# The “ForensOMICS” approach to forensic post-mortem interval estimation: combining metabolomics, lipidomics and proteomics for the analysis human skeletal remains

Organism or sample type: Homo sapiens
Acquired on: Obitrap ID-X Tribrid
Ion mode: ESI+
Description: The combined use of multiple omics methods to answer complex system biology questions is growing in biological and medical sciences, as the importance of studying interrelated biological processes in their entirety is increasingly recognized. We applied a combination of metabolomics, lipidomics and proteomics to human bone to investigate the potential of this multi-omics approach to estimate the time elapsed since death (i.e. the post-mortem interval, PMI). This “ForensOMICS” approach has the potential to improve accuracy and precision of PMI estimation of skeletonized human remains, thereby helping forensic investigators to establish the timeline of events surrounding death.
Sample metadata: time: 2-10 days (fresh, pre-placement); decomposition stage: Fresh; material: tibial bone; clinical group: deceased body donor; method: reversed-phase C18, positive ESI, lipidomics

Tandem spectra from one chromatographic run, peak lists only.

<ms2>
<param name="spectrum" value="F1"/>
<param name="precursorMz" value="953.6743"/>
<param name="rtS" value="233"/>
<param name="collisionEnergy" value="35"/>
<peak_mz>95.0853 105.9625 105.9664 109.1012 132.9412 133.0859 142.1228 177.1124 277.2167 280.9413 363.9339 432.4174 484.8020 502.3262 587.4676 588.4672 883.1652 953.6738</peak_mz>
<y>2 2 2 1 1 2 1 1 2 1 1 1 1 1 2 1 1 100</y>
</ms2>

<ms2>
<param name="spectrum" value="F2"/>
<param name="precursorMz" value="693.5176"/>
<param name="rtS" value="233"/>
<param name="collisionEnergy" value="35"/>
<peak_mz>88.9080 89.0598 93.0699 109.1009 133.0854 135.1004 149.8379 151.1868 184.0732 257.9959 353.2301 366.9224 411.2643 496.9269 496.9690 603.4351 603.6113 693.5267</peak_mz>
<y>4 6 5 5 4 4 4 4 5 4 14 4 5 4 5 5 5 100</y>
</ms2>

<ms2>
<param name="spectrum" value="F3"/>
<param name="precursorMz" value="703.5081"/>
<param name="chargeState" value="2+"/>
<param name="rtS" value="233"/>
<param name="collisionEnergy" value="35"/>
<peak_mz>133.0858 173.4623 177.1120 395.2776 533.3803 705.5228</peak_mz>
<y>5 6 3 4 3 100</y>
</ms2>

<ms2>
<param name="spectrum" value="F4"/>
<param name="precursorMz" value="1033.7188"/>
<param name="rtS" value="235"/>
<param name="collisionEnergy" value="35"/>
<peak_mz>113.1390 133.0860 144.9424 144.9928 219.0477 403.2258 461.8953 534.0184 776.0775 933.2739 945.6271 1033.7172</peak_mz>
<y>3 8 4 4 5 6 5 5 6 5 5 100</y>
</ms2>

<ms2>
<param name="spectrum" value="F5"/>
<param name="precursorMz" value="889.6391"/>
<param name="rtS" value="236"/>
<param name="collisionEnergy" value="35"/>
<peak_mz>95.0488 95.0853 124.0405 133.0854 153.9351 155.9823 203.0064 456.3708 589.0760 607.3836 615.3941 622.9464 843.5984 855.5712 889.6316</peak_mz>
<y>2 2 3 3 3 3 3 5 3 7 3 3 5 4 100</y>
</ms2>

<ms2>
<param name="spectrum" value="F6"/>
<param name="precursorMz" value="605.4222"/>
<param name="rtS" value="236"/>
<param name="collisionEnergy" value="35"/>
<peak_mz>147.0294 211.0891 293.3005 495.6785 605.4238</peak_mz>
<y>2 2 2 2 100</y>
</ms2>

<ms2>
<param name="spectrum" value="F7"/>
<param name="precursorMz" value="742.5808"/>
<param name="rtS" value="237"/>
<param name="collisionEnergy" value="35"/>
<peak_mz>87.0439 89.0595 95.0854 97.0647 109.1012 124.1575 133.0862 135.0195 272.1599 311.2942 383.2434 409.1173 452.3357 493.3878 568.3584</peak_mz>
<y>39 68 59 32 80 37 57 43 49 61 100 62 54 84 61</y>
</ms2>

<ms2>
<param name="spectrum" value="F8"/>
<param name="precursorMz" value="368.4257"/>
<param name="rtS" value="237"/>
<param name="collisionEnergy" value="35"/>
<peak_mz>71.0854 79.1035 81.0699 105.0699 133.0416 145.1010 146.1042 160.1201 164.9203 220.1070 232.9071 299.9717 368.4258</peak_mz>
<y>1 1 1 1 1 1 1 1 2 1 1 1 100</y>
</ms2>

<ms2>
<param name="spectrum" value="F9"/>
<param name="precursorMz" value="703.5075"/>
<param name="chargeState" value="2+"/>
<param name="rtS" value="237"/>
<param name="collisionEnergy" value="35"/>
<peak_mz>133.0857 147.3306 147.3401 147.3501 147.3596 147.3701 147.3793 173.4546 173.4643 177.1124 200.4491 221.1391 240.3255 255.6591 340.1606 441.3686 494.1121 652.2531</peak_mz>
<y>100 15 16 31 57 22 26 55 66 19 17 17 16 17 16 15 18 18</y>
</ms2>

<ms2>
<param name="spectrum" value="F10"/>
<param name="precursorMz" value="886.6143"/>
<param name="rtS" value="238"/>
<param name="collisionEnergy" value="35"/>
<peak_mz>95.0852 109.1012 117.0905 189.1115 232.9779 313.0893 322.2549 335.3783 337.2456 348.4166 373.0890 383.0241 394.2080 404.1770 467.3743 493.3903 541.1608 886.6210</peak_mz>
<y>10 10 7 9 10 9 8 10 8 10 10 10 9 11 11 11 11 100</y>
</ms2>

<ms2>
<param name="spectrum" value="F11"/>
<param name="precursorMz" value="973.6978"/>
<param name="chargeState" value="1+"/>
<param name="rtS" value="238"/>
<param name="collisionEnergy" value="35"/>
<peak_mz>109.1009 152.9135 191.1064 293.2114 340.3961 349.1990 384.6980 645.4749 647.4849 717.4565 727.1646 799.5688 827.3770 885.6039 937.4911 952.7727 955.6849 973.6965</peak_mz>
<y>2 2 2 4 3 3 3 4 3 4 3 3 2 4 3 2 3 100</y>
</ms2>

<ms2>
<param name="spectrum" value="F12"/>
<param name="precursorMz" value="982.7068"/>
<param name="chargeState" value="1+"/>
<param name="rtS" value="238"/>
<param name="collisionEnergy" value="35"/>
<peak_mz>99.0039 105.0698 109.1012 113.0595 121.1010 126.9985 133.0864 155.9424 261.2043 262.2431 275.1994 288.2249 376.9324 456.9976 475.2820 589.4805 815.5887 982.7028</peak_mz>
<y>4 4 7 3 6 4 6 5 5 5 6 6 5 6 6 11 7 100</y>
</ms2>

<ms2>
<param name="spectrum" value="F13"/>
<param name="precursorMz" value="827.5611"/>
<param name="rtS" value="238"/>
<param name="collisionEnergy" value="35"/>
<peak_mz>89.0597 95.0854 109.1014 121.1011 125.0961 128.1718 133.0435 133.0862 177.1122 226.1290 314.2761 339.2910 484.3700 532.7656 540.7871 542.3391 590.4843</peak_mz>
<y>49 89 78 69 62 60 53 72 56 70 100 79 82 85 69 92 74</y>
</ms2>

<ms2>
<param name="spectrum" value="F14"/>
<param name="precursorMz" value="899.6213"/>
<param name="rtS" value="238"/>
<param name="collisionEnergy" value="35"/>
<peak_mz>95.0856 121.0436 133.1020 206.2560 226.9529 245.0664 303.2085 422.3406 530.3032 622.4535 633.1767 710.3918 899.6187</peak_mz>
<y>4 4 4 5 6 5 5 6 5 6 6 6 100</y>
</ms2>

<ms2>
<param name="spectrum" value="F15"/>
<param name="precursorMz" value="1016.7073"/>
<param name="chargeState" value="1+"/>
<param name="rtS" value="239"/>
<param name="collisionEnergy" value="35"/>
<peak_mz>107.0854 122.9137 135.0490 178.9008 266.2281 401.4302 467.3734 594.2828 641.9996 921.2261 981.5939 1016.7079</peak_mz>
<y>4 4 4 5 6 9 7 7 9 6 8 100</y>
</ms2>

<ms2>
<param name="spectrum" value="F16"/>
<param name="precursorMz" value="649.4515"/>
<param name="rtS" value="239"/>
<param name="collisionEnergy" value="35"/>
<peak_mz>88.0534 89.0596 109.9471 133.0859 218.1902 250.2964 326.9048 411.2810 490.1919 649.4496</peak_mz>
<y>3 10 4 6 4 5 4 4 4 100</y>
</ms2>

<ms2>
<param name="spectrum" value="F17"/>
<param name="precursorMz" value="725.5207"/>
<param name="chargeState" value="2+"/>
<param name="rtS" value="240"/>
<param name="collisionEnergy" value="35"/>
<peak_mz>131.0704 133.0858 173.4583 175.1146 177.1120 221.1384 243.1522 265.1642 276.1976 309.1912 336.5352 341.3417 385.3682 725.5242 1081.8064 1121.3768 1124.8162</peak_mz>
<y>8 68 100 7 44 15 7 9 6 11 7 8 8 10 10 10 9</y>
</ms2>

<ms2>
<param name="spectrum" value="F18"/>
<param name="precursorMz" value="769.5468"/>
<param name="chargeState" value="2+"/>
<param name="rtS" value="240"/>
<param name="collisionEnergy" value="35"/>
<peak_mz>132.8410 133.0858 139.8862 145.0215 153.0382 161.8689 173.4570 173.4665 177.1120 185.2514 199.1251 294.0501 336.7306 366.8330 385.2840 822.2710 1078.3539</peak_mz>
<y>8 70 8 8 8 8 100 26 31 9 9 12 11 12 10 11 12</y>
</ms2>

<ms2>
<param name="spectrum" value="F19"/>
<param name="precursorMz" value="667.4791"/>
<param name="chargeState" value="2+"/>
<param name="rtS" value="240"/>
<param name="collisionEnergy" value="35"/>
<peak_mz>133.0858 147.3359 147.3458 147.3555 147.3662 173.4563 173.4656 177.1121 199.1259 221.1382 227.1276 277.2172 339.2898 353.2174 615.4989 633.5076 899.1431 1053.7661</peak_mz>
<y>100 16 18 37 23 59 27 47 15 39 46 15 25 18 53 22 15 18</y>
</ms2>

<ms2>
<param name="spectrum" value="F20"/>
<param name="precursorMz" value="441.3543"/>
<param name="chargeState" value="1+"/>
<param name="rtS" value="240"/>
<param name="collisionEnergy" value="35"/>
<peak_mz>89.0597 115.9299 269.8563 389.3088 396.3660 441.3559</peak_mz>
<y>15 8 8 8 9 100</y>
</ms2>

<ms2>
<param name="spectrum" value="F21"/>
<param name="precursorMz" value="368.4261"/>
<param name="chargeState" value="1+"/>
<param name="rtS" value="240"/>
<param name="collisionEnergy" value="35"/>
<peak_mz>71.0854 164.9203 173.4624 368.4258</peak_mz>
<y>1 1 3 100</y>
</ms2>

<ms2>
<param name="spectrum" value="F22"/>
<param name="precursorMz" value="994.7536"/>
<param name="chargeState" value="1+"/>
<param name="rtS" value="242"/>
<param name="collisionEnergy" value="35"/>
<peak_mz>109.1012 119.0855 121.1012 133.0860 133.1011 151.1118 163.1118 177.1288 275.2007 277.2159 286.0365 291.1940 293.2110 308.8616 587.4711 613.4799 641.4402 994.7454</peak_mz>
<y>53 25 36 30 33 29 25 25 34 50 25 33 51 25 33 32 34 100</y>
</ms2>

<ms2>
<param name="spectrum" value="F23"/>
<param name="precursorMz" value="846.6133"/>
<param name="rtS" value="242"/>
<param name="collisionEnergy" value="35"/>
<peak_mz>89.0597 94.0703 95.0856 162.8469 164.0068 169.9240 184.0736 246.9474 249.9342 259.2065 288.8802 306.7827 534.7818 563.3574 564.3589 642.1319 674.6192 846.6163</peak_mz>
<y>3 2 2 2 3 3 5 3 3 4 3 3 3 4 3 3 3 100</y>
</ms2>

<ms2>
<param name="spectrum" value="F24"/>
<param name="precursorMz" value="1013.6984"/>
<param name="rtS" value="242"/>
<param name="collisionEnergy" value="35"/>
<peak_mz>109.1009 118.9322 120.0801 197.2057 255.1698 338.2949 360.6759 591.5868 836.7283 1013.6912</peak_mz>
<y>3 2 3 3 3 4 4 4 4 100</y>
</ms2>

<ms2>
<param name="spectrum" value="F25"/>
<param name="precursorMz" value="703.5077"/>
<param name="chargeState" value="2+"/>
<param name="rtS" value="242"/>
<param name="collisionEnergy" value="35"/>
<peak_mz>133.0858 173.4597 177.1121 179.7477 221.1382 309.4432 314.2841 333.1978 500.1507 515.8799 629.1837 688.9777 807.3317 880.5471 1023.4744 1125.8112 1338.4960 1355.8923</peak_mz>
<y>58 100 29 7 17 9 7 7 7 8 7 8 8 8 8 11 8 8</y>
</ms2>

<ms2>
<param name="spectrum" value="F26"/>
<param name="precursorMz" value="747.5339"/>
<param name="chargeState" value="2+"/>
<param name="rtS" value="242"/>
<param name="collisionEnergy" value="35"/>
<peak_mz>131.0704 133.0858 147.3353 147.3551 147.3649 147.3753 173.4557 173.4652 177.1121 221.1388 229.6522 265.1643 371.5105 385.3671 537.5041 747.5356 1092.6803 1226.7595</peak_mz>
<y>16 100 15 39 20 18 54 31 46 19 20 15 15 16 15 16 15 15</y>
</ms2>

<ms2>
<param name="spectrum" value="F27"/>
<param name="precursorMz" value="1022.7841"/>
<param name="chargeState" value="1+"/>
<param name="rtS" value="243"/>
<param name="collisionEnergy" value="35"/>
<peak_mz>101.0368 105.0692 109.1014 370.1698 401.0315 613.4789 866.8843</peak_mz>
<y>49 46 48 67 67 100 92</y>
</ms2>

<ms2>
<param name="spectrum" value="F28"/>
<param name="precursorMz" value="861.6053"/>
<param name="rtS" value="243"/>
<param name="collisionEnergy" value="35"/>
<peak_mz>99.9377 113.9671 117.0909 121.1302 133.0858 134.0892 137.0455 142.9009 177.1120 232.8986 256.3224 564.9183 599.1371 773.5173 844.6433 861.6057</peak_mz>
<y>3 2 3 3 20 5 3 3 6 4 4 4 4 10 14 100</y>
</ms2>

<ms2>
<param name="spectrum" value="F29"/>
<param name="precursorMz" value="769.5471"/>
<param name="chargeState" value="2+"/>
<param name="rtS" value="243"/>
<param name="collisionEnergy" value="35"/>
<peak_mz>133.0858 173.4600 177.1121 199.1257 221.1383 229.6518 265.1649 341.3422 353.2186 385.3683 429.5201 493.3900 761.5309 769.5444 1004.6245 1048.6422 1301.9282 1345.9592</peak_mz>
<y>100 99 58 12 20 9 10 17 9 14 9 12 10 27 12 10 10 17</y>
</ms2>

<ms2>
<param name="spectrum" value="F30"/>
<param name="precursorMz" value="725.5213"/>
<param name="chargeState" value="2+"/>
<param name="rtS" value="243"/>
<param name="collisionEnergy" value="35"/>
<peak_mz>131.0700 133.0857 147.3453 147.3559 147.3656 173.4594 177.1122 199.1249 207.6383 221.1382 265.1642 297.3160 341.3419 385.3680 725.5160 1027.7827 1080.8055 1169.8545</peak_mz>
<y>8 100 9 19 11 47 40 17 9 24 11 10 19 15 8 8 9 15</y>
</ms2>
